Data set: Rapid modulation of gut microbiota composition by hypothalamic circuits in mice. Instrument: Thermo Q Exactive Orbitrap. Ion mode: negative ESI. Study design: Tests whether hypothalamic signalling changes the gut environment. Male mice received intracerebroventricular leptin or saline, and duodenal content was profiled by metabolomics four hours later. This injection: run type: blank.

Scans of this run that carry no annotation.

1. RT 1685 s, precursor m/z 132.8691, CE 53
{57.032 / 3 | 68.996 / 85 | 91.992 / 7 | 105.851 / 4 | 112.987 / 17 | 132.869 / 100}

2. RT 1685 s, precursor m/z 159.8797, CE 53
{61.988 / 100 | 78.882 / 3 | 81.103 / 3 | 91.992 / 9 | 141.869 / 22 | 159.879 / 24}

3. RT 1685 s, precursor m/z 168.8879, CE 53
{61.988 / 100 | 72.847 / 14 | 79.749 / 17 | 99.473 / 15 | 122.896 / 96 | 163.564 / 14 | 165.680 / 15}

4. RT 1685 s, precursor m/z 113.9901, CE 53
{68.996 / 100 | 69.999 / 97 | 80.890 / 22 | 105.124 / 23}

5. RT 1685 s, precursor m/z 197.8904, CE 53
{53.180 / 2 | 57.822 / 2 | 61.988 / 100 | 68.996 / 17 | 153.901 / 3}

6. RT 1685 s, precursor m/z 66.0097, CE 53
{54.695 / 1 | 58.450 / 1 | 66.010 / 100}

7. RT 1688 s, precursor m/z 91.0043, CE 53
{56.428 / 79 | 61.112 / 80 | 66.755 / 85 | 68.108 / 78 | 69.477 / 100}

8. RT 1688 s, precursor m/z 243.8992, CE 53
{61.988 / 100 | 89.926 / 4 | 103.921 / 4 | 105.920 / 2 | 119.925 / 1 | 197.907 / 2 | 243.900 / 4}

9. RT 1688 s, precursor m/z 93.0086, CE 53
{64.007 / 23 | 65.015 / 51 | 65.999 / 26 | 93.010 / 100}

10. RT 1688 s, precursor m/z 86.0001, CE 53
{76.858 / 7 | 86.000 / 100}

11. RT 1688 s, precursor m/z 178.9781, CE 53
{68.055 / 8 | 75.980 / 7 | 84.991 / 100 | 91.990 / 18 | 155.085 / 10}

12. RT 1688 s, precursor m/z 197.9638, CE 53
{61.988 / 100 | 68.996 / 16 | 76.903 / 2 | 103.921 / 4 | 103.977 / 4 | 106.066 / 3 | 120.019 / 4 | 177.948 / 3}

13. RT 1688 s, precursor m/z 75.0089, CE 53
{52.880 / 6 | 60.794 / 8 | 75.009 / 100}

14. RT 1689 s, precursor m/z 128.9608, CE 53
{50.760 / 9 | 56.317 / 10 | 84.944 / 100 | 88.626 / 11 | 91.598 / 11}

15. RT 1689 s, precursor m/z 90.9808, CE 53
{56.407 / 86 | 58.791 / 83 | 70.560 / 95 | 70.875 / 96 | 83.648 / 100 | 83.760 / 97}

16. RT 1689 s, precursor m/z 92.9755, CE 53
{64.007 / 33 | 65.015 / 100 | 65.998 / 28}

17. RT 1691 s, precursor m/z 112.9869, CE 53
{68.996 / 100 | 112.987 / 4}

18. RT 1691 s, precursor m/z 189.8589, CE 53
{61.988 / 100 | 100.986 / 1 | 127.872 / 2 | 143.867 / 61 | 161.877 / 41 | 189.860 / 6}

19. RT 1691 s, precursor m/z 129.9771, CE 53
{50.982 / 1 | 59.951 / 1 | 61.988 / 100 | 89.123 / 1}

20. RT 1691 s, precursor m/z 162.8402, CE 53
{61.988 / 100 | 91.990 / 7 | 91.996 / 3 | 118.994 / 10 | 162.840 / 35}

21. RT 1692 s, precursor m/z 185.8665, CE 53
{61.988 / 100 | 91.991 / 17 | 98.949 / 10 | 139.874 / 50 | 139.904 / 11 | 157.884 / 40}

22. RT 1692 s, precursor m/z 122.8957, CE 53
{51.291 / 38 | 59.507 / 39 | 66.183 / 46 | 80.198 / 44 | 89.940 / 53 | 91.992 / 75 | 122.896 / 100}

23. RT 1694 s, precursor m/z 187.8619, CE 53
{61.988 / 100 | 125.875 / 1 | 141.869 / 58 | 159.880 / 40 | 187.862 / 7}

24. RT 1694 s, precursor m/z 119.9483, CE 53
{61.988 / 100 | 73.886 / 2 | 91.989 / 2 | 96.040 / 2}

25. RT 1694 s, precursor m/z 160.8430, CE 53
{52.624 / 7 | 59.835 / 9 | 68.386 / 8 | 107.403 / 10 | 160.843 / 100}

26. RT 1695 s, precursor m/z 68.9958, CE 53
{63.219 / 100 | 66.234 / 99}

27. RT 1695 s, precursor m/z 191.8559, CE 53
{61.988 / 100 | 91.991 / 13 | 120.921 / 6 | 145.864 / 54 | 163.874 / 40}

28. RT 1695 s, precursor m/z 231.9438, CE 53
{55.983 / 2 | 61.988 / 100 | 91.969 / 2 | 91.993 / 5 | 99.927 / 16}

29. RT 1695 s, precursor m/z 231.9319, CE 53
{61.988 / 100 | 99.927 / 16 | 112.058 / 2 | 140.887 / 2 | 146.967 / 4}

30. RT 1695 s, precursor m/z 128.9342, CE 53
{51.565 / 11 | 61.988 / 12 | 75.339 / 12 | 84.944 / 100 | 89.662 / 14 | 98.636 / 13 | 118.548 / 14}

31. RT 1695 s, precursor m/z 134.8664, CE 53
{53.105 / 5 | 56.185 / 5 | 56.231 / 4 | 56.395 / 5 | 65.276 / 5 | 67.868 / 5 | 89.187 / 6 | 91.992 / 5 | 96.357 / 5 | 134.867 / 100}

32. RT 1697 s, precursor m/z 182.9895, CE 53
{68.996 / 100 | 112.987 / 29}

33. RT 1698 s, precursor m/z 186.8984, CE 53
{61.988 / 100 | 91.991 / 2 | 111.021 / 2 | 112.936 / 2 | 122.896 / 36 | 186.899 / 7}

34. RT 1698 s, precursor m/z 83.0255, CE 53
{60.548 / 6 | 61.905 / 7 | 83.026 / 100}

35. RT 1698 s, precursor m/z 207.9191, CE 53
{61.988 / 100 | 73.611 / 5 | 86.720 / 4 | 91.990 / 8 | 107.939 / 5 | 123.760 / 4}

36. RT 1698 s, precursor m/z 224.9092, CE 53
{53.050 / 5 | 61.988 / 100 | 72.031 / 7 | 87.926 / 53 | 91.989 / 10 | 91.994 / 8 | 103.922 / 18 | 104.929 / 80 | 105.937 / 8 | 123.948 / 9 | 143.164 / 6 | 180.920 / 9}

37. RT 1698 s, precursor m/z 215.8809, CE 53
{61.988 / 100 | 62.985 / 10 | 81.900 / 7 | 91.990 / 10 | 92.996 / 8 | 122.896 / 28 | 123.896 / 68 | 124.893 / 11 | 177.905 / 30 | 187.900 / 11 | 195.094 / 10}

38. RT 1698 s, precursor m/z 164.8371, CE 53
{61.988 / 70 | 78.959 / 45 | 84.896 / 33 | 91.990 / 71 | 96.961 / 62 | 164.837 / 100}

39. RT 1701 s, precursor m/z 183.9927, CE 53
{68.996 / 100 | 69.999 / 52 | 112.987 / 10 | 113.990 / 26 | 137.906 / 4}

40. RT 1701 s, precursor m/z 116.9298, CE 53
{73.030 / 3 | 87.910 / 2 | 99.927 / 100 | 116.930 / 58}

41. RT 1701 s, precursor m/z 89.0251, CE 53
{52.820 / 7 | 59.646 / 8 | 60.693 / 7 | 62.477 / 10 | 66.596 / 10 | 75.920 / 8 | 89.025 / 100}

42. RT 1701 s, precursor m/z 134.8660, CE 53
{50.931 / 4 | 58.126 / 4 | 85.419 / 4 | 91.991 / 10 | 134.867 / 100}

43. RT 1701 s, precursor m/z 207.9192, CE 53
{61.988 / 56 | 68.996 / 100 | 91.992 / 56 | 94.888 / 44 | 95.990 / 48}

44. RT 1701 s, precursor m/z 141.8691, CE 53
{65.749 / 70 | 66.099 / 67 | 77.757 / 66 | 88.509 / 70 | 99.927 / 100 | 109.935 / 99}

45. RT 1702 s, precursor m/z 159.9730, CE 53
{61.988 / 100 | 79.970 / 3 | 141.870 / 25}

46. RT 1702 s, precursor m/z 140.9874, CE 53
{53.899 / 23 | 56.730 / 21 | 61.856 / 20 | 68.996 / 100 | 78.853 / 23 | 91.993 / 23}

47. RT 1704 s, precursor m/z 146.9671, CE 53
{61.988 / 100}

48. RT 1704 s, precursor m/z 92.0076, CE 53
{68.687 / 89 | 68.895 / 100}

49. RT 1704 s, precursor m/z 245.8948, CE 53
{61.988 / 100 | 68.996 / 1}

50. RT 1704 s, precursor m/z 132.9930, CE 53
{68.996 / 100 | 91.992 / 10 | 112.987 / 15}

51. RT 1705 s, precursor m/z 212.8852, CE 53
{61.988 / 69 | 68.996 / 12 | 91.993 / 5 | 117.113 / 6 | 120.900 / 100 | 149.951 / 5 | 184.903 / 20}

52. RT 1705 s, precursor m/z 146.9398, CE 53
{61.988 / 100}

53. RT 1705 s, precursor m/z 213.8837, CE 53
{56.895 / 3 | 61.988 / 100 | 91.991 / 5 | 94.918 / 3 | 99.927 / 16 | 103.921 / 30 | 121.899 / 11 | 122.896 / 3 | 141.941 / 3 | 167.050 / 3 | 177.904 / 45}

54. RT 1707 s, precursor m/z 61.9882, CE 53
{61.988 / 100}

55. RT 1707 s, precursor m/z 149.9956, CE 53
{53.036 / 25 | 77.934 / 26 | 91.990 / 52 | 95.056 / 26 | 106.006 / 69 | 149.996 / 100}

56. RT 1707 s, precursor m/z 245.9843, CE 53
{61.988 / 100 | 68.996 / 1}

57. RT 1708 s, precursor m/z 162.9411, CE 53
{61.988 / 100 | 118.994 / 5 | 153.049 / 5}

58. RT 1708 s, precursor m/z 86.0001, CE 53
{53.930 / 100 | 57.355 / 92 | 57.698 / 98}

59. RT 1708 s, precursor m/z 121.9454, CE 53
{53.007 / 4 | 61.988 / 100 | 91.990 / 7 | 94.031 / 5}

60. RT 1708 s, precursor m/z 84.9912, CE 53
{78.012 / 17 | 79.243 / 15 | 84.991 / 100}

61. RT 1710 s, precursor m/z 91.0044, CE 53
{51.172 / 63 | 58.766 / 85 | 62.712 / 77 | 65.291 / 89 | 66.762 / 88 | 67.507 / 85 | 68.138 / 94 | 71.172 / 86 | 77.649 / 81 | 85.145 / 85 | 86.703 / 100 | 86.850 / 90}

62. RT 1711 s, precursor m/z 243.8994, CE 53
{61.988 / 100 | 89.927 / 3 | 91.991 / 1 | 103.921 / 3 | 119.925 / 1 | 197.907 / 1 | 243.900 / 3}

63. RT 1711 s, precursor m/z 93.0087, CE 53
{50.064 / 15 | 64.007 / 25 | 65.014 / 78 | 75.041 / 16 | 85.952 / 22 | 93.010 / 100}
